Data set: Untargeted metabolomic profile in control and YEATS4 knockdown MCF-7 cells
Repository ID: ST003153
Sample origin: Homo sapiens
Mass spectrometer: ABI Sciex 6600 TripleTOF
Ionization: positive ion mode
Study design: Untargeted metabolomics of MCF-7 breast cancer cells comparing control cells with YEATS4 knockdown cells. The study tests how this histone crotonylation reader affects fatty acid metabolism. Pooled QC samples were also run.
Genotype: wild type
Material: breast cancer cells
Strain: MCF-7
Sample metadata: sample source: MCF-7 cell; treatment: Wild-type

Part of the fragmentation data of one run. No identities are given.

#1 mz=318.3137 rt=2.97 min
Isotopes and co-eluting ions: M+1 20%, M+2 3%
67.0562 / 713
69.0736 / 1426
81.0728 / 1426
83.0908 / 1426
88.0750 / 713
92.1207 / 713
95.0902 / 1426
97.1057 / 2138
107.0840 / 713
109.1033 / 1426
113.0624 / 713
119.0819 / 713
121.1025 / 1426
135.1241 / 713
264.2749 / 3564
280.2740 / 2138
282.2917 / 9999
300.3006 / 3564

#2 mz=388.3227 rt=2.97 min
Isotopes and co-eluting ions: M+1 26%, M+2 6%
45.0361 / 466
57.0711 / 931
60.0858 / 931
69.0713 / 466
71.0877 / 931
83.0473 / 931
85.0287 / 9999
89.0603 / 931
101.0616 / 1863
103.0435 / 466
109.1062 / 466
111.0451 / 1863
113.1072 / 466
129.0609 / 3969
133.0865 / 931
144.1032 / 931
145.0512 / 1863
147.0656 / 466

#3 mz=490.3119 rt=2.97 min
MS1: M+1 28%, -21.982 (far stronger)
60.0836 / 442
64.0288 / 221
85.0300 / 442
86.1012 / 663
89.0630 / 221
93.0687 / 221
104.1105 / 7685
145.0580 / 442
146.9872 / 1315
285.2557 / 884
311.2334 / 442
388.3078 / 442
429.1843 / 1626
430.1310 / 442
431.2364 / 9999
432.1387 / 442
447.2647 / 884
490.3095 / 3139

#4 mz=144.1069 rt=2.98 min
40.0027 / 4284
40.9487 / 4284
43.0561 / 4284
44.9372 / 4284
45.9137 / 4284
55.0550 / 5000
55.9187 / 4284
56.0480 / 4284
57.0732 / 4284
58.9831 / 5000
67.0551 / 5000
70.0653 / 5000
72.0854 / 9999
75.9493 / 9999
97.0877 / 5000
102.0289 / 5000
102.9666 / 5000
115.0617 / 9999

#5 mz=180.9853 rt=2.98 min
54.9862 / 745
71.9530 / 650
98.9787 / 9999

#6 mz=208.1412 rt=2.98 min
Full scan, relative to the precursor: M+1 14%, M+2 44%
54.9883 / 1045
58.0660 / 1393
59.0500 / 696
60.0815 / 3780
71.9530 / 1393
77.0457 / 696
79.0571 / 3757
83.9978 / 696
93.0755 / 696
98.9787 / 9999
103.0564 / 7129
107.0550 / 2992
108.0811 / 696
113.0027 / 696
120.0871 / 696
131.0532 / 2678
192.1471 / 1742
193.1536 / 2123

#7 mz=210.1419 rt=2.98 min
41.0405 / 575
45.0371 / 575
53.0138 / 575
57.0340 / 1150
59.0489 / 2301
69.0374 / 1150
70.0653 / 3781
74.0591 / 575
74.9386 / 575
87.0453 / 1726
88.0803 / 3794
106.0887 / 9999
115.9619 / 1150
118.0872 / 1150
123.0856 / 1150
138.9839 / 1150
158.8762 / 1150
208.1735 / 1726

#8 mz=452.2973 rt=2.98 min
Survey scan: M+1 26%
44.0494 / 5244
62.0649 / 967
97.1044 / 387
107.0884 / 387
142.0323 / 580
155.0134 / 580
216.0637 / 580
219.2151 / 387
237.2325 / 387
256.9764 / 387
280.2719 / 774
311.2683 / 9999
322.9198 / 387
391.2491 / 387

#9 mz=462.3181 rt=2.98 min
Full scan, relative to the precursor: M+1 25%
44.0532 / 1450
62.0605 / 725
73.0467 / 1450
99.9093 / 725
136.0307 / 725
147.0657 / 1450
158.8584 / 725
167.1037 / 725
204.8272 / 725
214.9517 / 725
265.7072 / 725
280.2742 / 725
311.2708 / 9999
323.3518 / 725
341.0449 / 3628
366.6844 / 1450
382.2916 / 1450
419.2390 / 1450

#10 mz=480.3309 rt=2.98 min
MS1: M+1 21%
44.0504 / 4609
62.0616 / 806
155.0134 / 352
265.2607 / 389
308.3026 / 731
339.3056 / 9999

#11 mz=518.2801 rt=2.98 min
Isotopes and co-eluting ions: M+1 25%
44.0494 / 332
62.0605 / 665
81.0703 / 332
95.0902 / 665
104.1106 / 665
119.0375 / 332
120.0840 / 332
133.0979 / 332
135.1209 / 665
136.0618 / 332
142.0290 / 665
159.0711 / 665
265.2584 / 665
308.3099 / 1661
339.3030 / 9999
457.2201 / 7655
462.3248 / 665
475.2352 / 665

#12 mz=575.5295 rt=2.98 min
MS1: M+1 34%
67.0539 / 464
71.0854 / 464
81.0728 / 928
83.0883 / 464
95.0875 / 696
97.1044 / 696
109.1063 / 464
111.1192 / 464
121.1057 / 464
123.1215 / 696
135.1209 / 696
137.1344 / 464
163.1560 / 464
179.1868 / 464
237.2282 / 928
265.2515 / 696
457.2321 / 464
575.5312 / 9999

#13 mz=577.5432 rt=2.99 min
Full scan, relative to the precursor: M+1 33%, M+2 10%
53.9202 / 333
67.0574 / 333
69.0771 / 333
71.0854 / 333
81.0728 / 665
83.0883 / 333
85.1026 / 665
89.0590 / 333
95.0930 / 665
97.1044 / 333
109.1033 / 333
111.1178 / 665
117.9117 / 333
123.1230 / 998
239.2433 / 665
265.2744 / 665
575.5312 / 4931
577.5391 / 9999

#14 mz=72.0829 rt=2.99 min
41.0279 / 2856
41.6813 / 3332
42.0359 / 9999
43.2796 / 3332
44.0187 / 2856
44.2652 / 3332
46.0491 / 2856
47.2044 / 3332
47.6661 / 3332
48.0005 / 2856
48.9516 / 2856
49.4010 / 3332
54.4073 / 3332
55.2158 / 3332
56.0522 / 3332
57.4455 / 3332
65.4821 / 3332
69.1414 / 6664

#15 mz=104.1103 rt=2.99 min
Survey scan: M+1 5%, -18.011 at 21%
42.0350 / 868
43.0183 / 868
44.0494 / 1737
45.0362 / 3835
46.9874 / 372
50.9539 / 372
52.9166 / 372
56.9459 / 372
58.0649 / 6337
58.8957 / 372
59.0748 / 868
60.0815 / 9999
61.0319 / 372
63.9726 / 372
71.9530 / 372
79.8689 / 372
81.0222 / 372
104.1092 / 868

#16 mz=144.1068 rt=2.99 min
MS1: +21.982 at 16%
41.0369 / 2856
42.0332 / 3332
44.0504 / 6664
45.0333 / 3332
46.9643 / 2856
55.0550 / 3332
56.0533 / 3332
58.0585 / 3332
58.9809 / 9999
60.0456 / 3332
62.0085 / 3332
72.0830 / 6664
81.9216 / 3332
84.0867 / 3332
85.0651 / 3332
97.0656 / 6664
102.9737 / 6664
117.0617 / 3332

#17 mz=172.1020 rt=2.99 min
43.0276 / 3332
49.9785 / 3332
55.0186 / 3332
57.0711 / 3332
59.0619 / 6664
67.0574 / 3332
71.9137 / 3332
72.0305 / 3332
84.0557 / 3332
89.9085 / 3332
110.9415 / 3332
112.0545 / 3332
127.0714 / 3332
132.0752 / 3332
133.1417 / 3332
145.0835 / 9999
155.0782 / 3332
160.0083 / 3332

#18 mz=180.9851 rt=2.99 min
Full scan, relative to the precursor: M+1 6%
54.9852 / 712
71.9530 / 622
98.9787 / 9999

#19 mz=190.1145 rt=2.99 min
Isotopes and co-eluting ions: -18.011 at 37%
45.0352 / 515
55.0561 / 2458
72.0830 / 9999
98.9773 / 3654

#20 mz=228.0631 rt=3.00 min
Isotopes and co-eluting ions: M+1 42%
82.9987 / 9999
98.9745 / 9999
101.9736 / 9999
106.9576 / 9999
153.0512 / 8568
153.9619 / 8568
154.0892 / 8568
154.9277 / 8568
155.0694 / 8568
158.8797 / 8568
161.8339 / 8568
162.8115 / 8568
166.0481 / 9999
167.8804 / 8568
167.9896 / 8568
169.1483 / 8568
210.1023 / 9999
222.8380 / 9999

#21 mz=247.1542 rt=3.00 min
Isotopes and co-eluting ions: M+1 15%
44.0522 / 219
45.0597 / 219
60.0815 / 4736
91.0582 / 438
98.0637 / 329
103.0593 / 219
115.0571 / 219
117.0769 / 219
118.0674 / 3017
132.0784 / 219
136.0651 / 1086
142.0742 / 329
143.0794 / 969
144.0831 / 2457
146.0635 / 9999
155.0729 / 219
170.0671 / 1295
188.0779 / 3901

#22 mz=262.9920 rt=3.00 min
60.0826 / 2634
62.8858 / 1317
80.1165 / 1317
83.0768 / 1317
87.0060 / 1317
98.9787 / 1317
104.9915 / 5267
115.0255 / 2634
117.1347 / 1317
118.0704 / 2634
128.8392 / 1317
132.0170 / 1317
144.0847 / 2634
146.0601 / 9999
188.0798 / 5267
232.0873 / 5267
233.0968 / 2634
245.0935 / 2634

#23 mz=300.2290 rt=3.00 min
45.0371 / 1186
60.0630 / 593
69.0713 / 593
73.0599 / 593
77.9848 / 593
85.0314 / 9999
87.0322 / 593
89.0604 / 1186
98.9718 / 593
121.1088 / 593
136.0668 / 1186
137.0669 / 593
139.1214 / 593
140.0978 / 593
144.8347 / 593
148.0370 / 593
150.0582 / 593
214.9599 / 1780

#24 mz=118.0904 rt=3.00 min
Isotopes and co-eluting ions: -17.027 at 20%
40.9721 / 1714
42.0341 / 1714
44.0149 / 1714
44.9796 / 1714
50.9720 / 1714
52.0370 / 1714
55.0217 / 1999
56.9204 / 1714
57.0584 / 1714
58.0670 / 9999
58.9377 / 1714
59.0791 / 1999
64.8965 / 1714
72.0806 / 1999
90.0005 / 3999
91.0568 / 3999
96.1167 / 1999
103.0093 / 1999

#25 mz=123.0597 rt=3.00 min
40.0187 / 461
41.0279 / 2856
42.0341 / 7167
44.0149 / 231
51.0232 / 461
53.0404 / 1643
68.0542 / 231
78.0357 / 7001
79.0458 / 461
80.0511 / 9999
81.0500 / 231
82.0564 / 692
96.0464 / 1351
105.0519 / 231
106.0337 / 692
123.0591 / 2812

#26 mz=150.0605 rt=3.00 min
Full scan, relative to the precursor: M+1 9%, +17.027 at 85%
41.0396 / 2956
42.0304 / 1478
53.0455 / 1478
57.9236 / 1478
61.0121 / 1478
65.0359 / 1478
66.0428 / 4436
67.0562 / 7392
70.0653 / 2956
77.0395 / 4436
78.0394 / 1478
80.0485 / 1478
88.0829 / 1478
94.0692 / 9999
122.0633 / 2956
123.0575 / 1478
148.0404 / 1478
150.0581 / 2956

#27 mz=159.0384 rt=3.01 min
41.0423 / 845
42.0614 / 724
45.0352 / 845
54.9841 / 3381
56.9650 / 2534
71.9542 / 3381
73.0827 / 845
76.9310 / 2534
90.9188 / 845
97.0143 / 845
98.9773 / 9999
104.9079 / 845
106.0192 / 845
111.0585 / 845
115.0661 / 845
130.0576 / 845
131.0724 / 845
132.0541 / 845

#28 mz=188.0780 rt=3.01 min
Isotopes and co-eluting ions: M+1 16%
54.9862 / 1117
56.0522 / 1117
57.9322 / 1117
58.0617 / 1117
72.0830 / 2234
74.0579 / 1117
79.0508 / 1117
84.0428 / 1117
91.0542 / 1117
91.9373 / 1117
100.0751 / 2234
115.0556 / 2234
116.0572 / 2234
118.0673 / 9999
143.0693 / 3352
144.0813 / 2234
146.0635 / 3352
171.0618 / 2234

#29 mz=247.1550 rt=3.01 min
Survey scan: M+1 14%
60.0826 / 3127
91.0595 / 261
118.0689 / 2384
136.0667 / 1639
143.0794 / 568
144.0847 / 2722
146.0635 / 9999
170.0652 / 796
188.0759 / 2903

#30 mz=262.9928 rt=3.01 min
48.0784 / 2000
60.0837 / 6001
71.9112 / 2000
98.9773 / 4001
104.9972 / 9999
115.0179 / 2000
118.0735 / 2000
122.1472 / 2000
128.9812 / 2000
136.0651 / 4001
139.9497 / 2000
144.0864 / 4001
146.0652 / 9999
149.0904 / 4001
170.0670 / 4001
188.0836 / 4001
232.0894 / 4001
245.0956 / 4001

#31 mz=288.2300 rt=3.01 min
60.0815 / 391
85.0300 / 9999
144.1049 / 227
288.2305 / 297

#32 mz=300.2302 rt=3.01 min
55.0529 / 376
57.0350 / 376
60.0847 / 751
69.0713 / 751
75.0262 / 376
85.0300 / 9999
89.0603 / 376
98.9787 / 751
111.1222 / 376
120.8784 / 376
136.0684 / 751
139.1214 / 751
144.1083 / 751
173.9876 / 376
179.0456 / 376
196.9396 / 376
198.9664 / 376
214.9598 / 376

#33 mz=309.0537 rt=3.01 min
42.0341 / 822
51.9803 / 704
55.9691 / 704
59.0597 / 9999
122.0633 / 822
150.0667 / 822
152.0652 / 822
170.0798 / 822
183.0069 / 822
188.0759 / 822
194.2293 / 822
199.1329 / 822
205.8461 / 704
227.0111 / 822
239.1628 / 822
277.7412 / 822
294.8726 / 822
304.8771 / 822

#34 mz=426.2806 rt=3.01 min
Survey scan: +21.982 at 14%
44.0522 / 3149
62.0616 / 3149
67.0539 / 1050
85.9995 / 1050
91.0528 / 1050
101.0588 / 1050
109.1092 / 1050
155.0309 / 1050
173.0305 / 1050
185.9676 / 1050
193.0696 / 1050
205.2155 / 1050
211.2200 / 1050
225.9790 / 1050
236.9338 / 1050
254.2666 / 1050
285.2581 / 9999
311.1145 / 1050

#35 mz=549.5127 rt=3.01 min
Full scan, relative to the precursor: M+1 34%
69.0678 / 547
71.0889 / 547
81.0741 / 274
83.0921 / 274
85.0650 / 274
90.9590 / 274
95.0902 / 821
97.1029 / 547
109.1033 / 547
111.1251 / 547
113.1341 / 547
121.1026 / 547
123.1355 / 547
153.1659 / 547
237.2281 / 1095
239.2476 / 547
285.2581 / 547
549.5172 / 9999

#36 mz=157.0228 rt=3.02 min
40.9100 / 487
43.0156 / 568
45.9147 / 487
47.9713 / 487
49.0716 / 487
50.0302 / 487
51.0442 / 487
54.9852 / 3342
71.9554 / 2273
74.9312 / 8593
77.9811 / 568
82.0526 / 568
94.0447 / 568
98.9773 / 9999
109.0725 / 568
110.0595 / 568
112.0798 / 487
130.0656 / 5805

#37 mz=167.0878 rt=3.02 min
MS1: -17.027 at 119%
41.0063 / 1178
53.0394 / 1571
65.0404 / 1571
67.0551 / 7343
68.0577 / 785
77.0370 / 1178
78.0357 / 785
79.0545 / 785
80.0536 / 785
84.9950 / 6201
93.0578 / 1178
94.0692 / 9652
113.0041 / 4143
121.0824 / 1178
122.0649 / 9999
126.0311 / 1178
149.0767 / 3974
150.0615 / 6874

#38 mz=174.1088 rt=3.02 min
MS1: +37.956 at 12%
43.0552 / 541
44.0504 / 270
45.0437 / 541
46.0538 / 270
56.9544 / 270
73.0803 / 541
74.9325 / 541
77.0420 / 270
86.0999 / 1081
94.0679 / 541
103.0578 / 270
104.0503 / 270
114.8386 / 270
122.0618 / 811
130.0704 / 9999
140.0545 / 541
146.0635 / 541
157.0797 / 1352

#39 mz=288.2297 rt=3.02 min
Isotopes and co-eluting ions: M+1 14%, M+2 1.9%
60.0826 / 594
85.0313 / 9999
127.1158 / 225
144.1100 / 231
229.1569 / 229

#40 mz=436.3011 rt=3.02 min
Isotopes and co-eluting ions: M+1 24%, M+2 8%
44.0522 / 3462
59.0478 / 1153
60.0815 / 1153
85.0313 / 9999
92.9142 / 1153
102.1382 / 1153
127.0999 / 1153
138.9855 / 1153
144.1066 / 2307
147.0298 / 1153
162.1182 / 2307
166.8494 / 1153
229.1505 / 1153
240.0918 / 1153
288.2519 / 2307
301.0415 / 1153
348.9435 / 2307
380.2443 / 2307

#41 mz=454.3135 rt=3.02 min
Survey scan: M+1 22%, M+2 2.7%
44.0504 / 7558
57.0700 / 201
62.0605 / 1166
71.0889 / 201
104.1120 / 201
155.0186 / 599
239.2476 / 201
282.2870 / 985
313.2848 / 9999
393.2642 / 201

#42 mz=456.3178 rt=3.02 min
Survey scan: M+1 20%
41.9657 / 312
44.0513 / 1557
62.0616 / 934
88.0460 / 312
108.0109 / 312
155.0204 / 312
168.8102 / 312
198.0437 / 312
204.2623 / 312
216.0698 / 934
239.2454 / 623
256.9763 / 1661
282.2894 / 1246
313.2848 / 9999
314.3005 / 934
315.2829 / 1557
352.1326 / 623
398.0359 / 623

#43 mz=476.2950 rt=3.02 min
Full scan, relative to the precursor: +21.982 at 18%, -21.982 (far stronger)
43.0312 / 393
59.0629 / 393
96.9119 / 393
104.1105 / 785
120.9665 / 785
133.0833 / 393
158.1772 / 393
182.0102 / 393
192.8939 / 393
195.0096 / 1178
256.9696 / 785
313.2848 / 1964
315.2929 / 1178
353.2701 / 785
415.2285 / 2583
420.2523 / 785
433.2467 / 9999
476.2987 / 1571

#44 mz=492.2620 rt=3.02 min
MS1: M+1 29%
47.9372 / 1135
79.8914 / 1135
97.8995 / 1135
98.9927 / 1135
138.1153 / 1135
145.9989 / 1135
184.0751 / 5673
185.0889 / 3405
204.7748 / 1135
279.1929 / 1135
313.1008 / 1135
313.2699 / 1135
339.3055 / 1135
431.2102 / 9999
433.2467 / 5673
449.2048 / 2270
476.2834 / 2270
492.2690 / 3405

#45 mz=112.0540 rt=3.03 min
40.0188 / 600
41.0351 / 514
42.0369 / 600
43.0295 / 514
43.9861 / 514
45.0287 / 514
47.0174 / 514
52.0219 / 600
54.0338 / 600
67.0299 / 1800
68.0149 / 1200
69.0445 / 1200
82.0515 / 600
83.0615 / 600
84.0649 / 600
94.0421 / 3000
95.0259 / 9999
112.0532 / 3772

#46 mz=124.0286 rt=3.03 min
42.0350 / 9999
79.0397 / 229
80.0499 / 229
81.0552 / 229
83.0001 / 684
111.0083 / 343

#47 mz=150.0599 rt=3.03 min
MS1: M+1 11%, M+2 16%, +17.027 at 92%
41.0396 / 6000
42.0396 / 1999
45.0343 / 1999
53.0446 / 1999
56.0523 / 3999
61.0177 / 1999
65.0394 / 3999
67.0552 / 6000
70.0666 / 6000
77.0396 / 3999
78.0371 / 1999
81.0350 / 1999
92.0534 / 3999
93.0404 / 1999
94.0680 / 9999
101.0095 / 1999
108.9054 / 1999
122.0604 / 7997

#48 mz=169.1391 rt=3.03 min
54.9384 / 1261
56.9640 / 1261
57.0712 / 3784
66.0474 / 1261
74.9350 / 1261
78.0383 / 1261
81.0476 / 2522
94.0721 / 1261
95.0602 / 1261
96.0493 / 9999
98.0499 / 2522
100.0949 / 1261
106.0425 / 1261
110.0877 / 1261
123.0702 / 2522
124.0810 / 1261
134.0710 / 3784
151.0602 / 2522

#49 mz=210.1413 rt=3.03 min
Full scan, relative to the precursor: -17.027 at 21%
41.0396 / 921
42.0387 / 395
44.0486 / 921
45.0353 / 460
57.0383 / 460
59.0512 / 1842
65.0371 / 921
70.0713 / 1842
74.9338 / 921
88.0751 / 2719
91.9415 / 460
96.0507 / 460
104.1122 / 460
106.0889 / 9999
118.0904 / 460
150.0652 / 460
151.1207 / 460
166.0628 / 460

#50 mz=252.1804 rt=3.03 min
43.0184 / 9999
69.0679 / 2500
73.0324 / 2500
82.0286 / 2500
99.0642 / 2500
101.0632 / 2500
112.9266 / 2500
129.0580 / 2500
134.0727 / 2500
136.0653 / 7498
138.0990 / 5000
150.0084 / 2500
154.9384 / 2500
155.1239 / 2500
166.1316 / 2500
173.0659 / 2500
179.0892 / 5000
196.0672 / 5000

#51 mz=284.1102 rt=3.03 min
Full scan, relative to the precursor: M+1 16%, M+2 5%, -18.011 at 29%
45.9671 / 301
49.0776 / 301
59.0490 / 301
73.0324 / 301
95.0122 / 301
98.9775 / 902
109.1020 / 301
131.0357 / 301
136.0653 / 9999
137.0507 / 301
148.0697 / 601
150.8478 / 301
176.0553 / 301
178.0769 / 601
179.9271 / 301
192.0616 / 301
266.0971 / 601
284.1085 / 601

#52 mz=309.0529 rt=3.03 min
42.0378 / 591
43.9749 / 591
55.0864 / 591
57.0362 / 507
59.0620 / 9999
105.8820 / 591
123.9558 / 591
136.0653 / 1775
165.1350 / 591
179.8554 / 591
183.0053 / 591
187.0907 / 591
199.9869 / 507
201.0217 / 507
227.0221 / 591
250.9856 / 591
281.1222 / 591
291.0940 / 591

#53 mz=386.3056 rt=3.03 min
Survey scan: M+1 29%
41.0162 / 673
60.0837 / 1346
72.9267 / 673
81.0729 / 673
83.0897 / 673
85.0315 / 9999
98.9887 / 673
107.1118 / 1346
123.1170 / 673
133.1013 / 673
136.0669 / 1346
138.1387 / 673
144.1069 / 1346
145.0599 / 673
147.1204 / 673
149.9017 / 673
157.0588 / 673
165.1765 / 673

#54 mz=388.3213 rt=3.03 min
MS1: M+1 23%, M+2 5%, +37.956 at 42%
57.0733 / 350
59.0512 / 350
60.0848 / 1049
71.0855 / 1399
84.1010 / 350
85.0328 / 9999
89.0605 / 1049
101.0646 / 1049
103.0409 / 1399
111.0483 / 1748
129.0564 / 4130
133.0916 / 699
144.1052 / 699
145.0633 / 699
147.0590 / 699
209.1889 / 699
311.2340 / 1049
386.2950 / 699

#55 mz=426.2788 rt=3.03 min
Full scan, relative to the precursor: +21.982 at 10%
44.0495 / 6406
62.0639 / 1085
68.9138 / 1085
73.0072 / 1085
80.9376 / 1085
85.0315 / 3257
106.1048 / 1085
125.1462 / 1085
129.0564 / 2170
130.8459 / 1085
196.0987 / 1085
254.2670 / 1085
266.8519 / 1085
285.2467 / 9999
306.8241 / 1085
351.1212 / 1085
367.0941 / 1085
388.3224 / 3257

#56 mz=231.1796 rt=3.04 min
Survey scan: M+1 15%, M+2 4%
55.0572 / 715
56.9492 / 715
69.0772 / 715
72.0819 / 9999
86.0974 / 8110
147.8133 / 613
148.9122 / 613
149.0426 / 613
149.8226 / 613
151.0412 / 613
153.0514 / 613
154.0615 / 613
156.0811 / 613
156.9232 / 613
158.0255 / 613
168.0791 / 715
169.0425 / 715
178.7884 / 715

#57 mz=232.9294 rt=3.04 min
56.9651 / 6664
72.0831 / 3332
76.0351 / 3332
86.0948 / 6664
98.9817 / 9999
111.0527 / 3332
128.1018 / 3332
134.9626 / 3332
149.0632 / 2856
150.8668 / 3332
154.0371 / 2856
155.0609 / 2856
156.0723 / 2856
158.8976 / 2856
159.0872 / 2856
160.0939 / 2856
169.0937 / 3332
194.2140 / 3332

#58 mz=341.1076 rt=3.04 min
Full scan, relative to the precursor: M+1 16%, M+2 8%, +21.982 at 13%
46.0653 / 3332
54.9842 / 1111
77.0372 / 1111
95.0533 / 1111
98.9775 / 9999
112.0666 / 1111
114.0390 / 2221
121.0687 / 1111
124.0794 / 1111
130.1251 / 1111
152.0689 / 1111
154.9384 / 2221
158.0343 / 2221
165.0393 / 2221
192.0519 / 3332
214.9581 / 5556
241.9970 / 2221
264.0698 / 4443

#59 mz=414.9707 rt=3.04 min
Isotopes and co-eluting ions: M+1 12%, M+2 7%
73.0276 / 3332
75.0044 / 3332
98.9607 / 3332
99.0908 / 6664
103.9287 / 3332
124.0199 / 3332
142.1012 / 3332
144.9212 / 3332
158.0696 / 3332
159.0961 / 3332
170.0948 / 3332
181.0505 / 3332
183.8390 / 3332
193.9653 / 3332
196.8907 / 3332
201.9833 / 3332
256.9677 / 9999
317.7663 / 6664

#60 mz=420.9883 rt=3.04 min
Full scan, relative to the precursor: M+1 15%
59.0609 / 3332
66.0417 / 3332
69.0025 / 3332
104.9974 / 3332
128.9606 / 3332
140.9860 / 3332
152.1694 / 3332
180.9843 / 6664
190.8774 / 3332
193.0406 / 3332
256.9835 / 6664
259.7122 / 3332
262.9907 / 9999
263.1343 / 3332
298.9049 / 3332
334.2665 / 6664
338.9851 / 9999
376.2871 / 6664
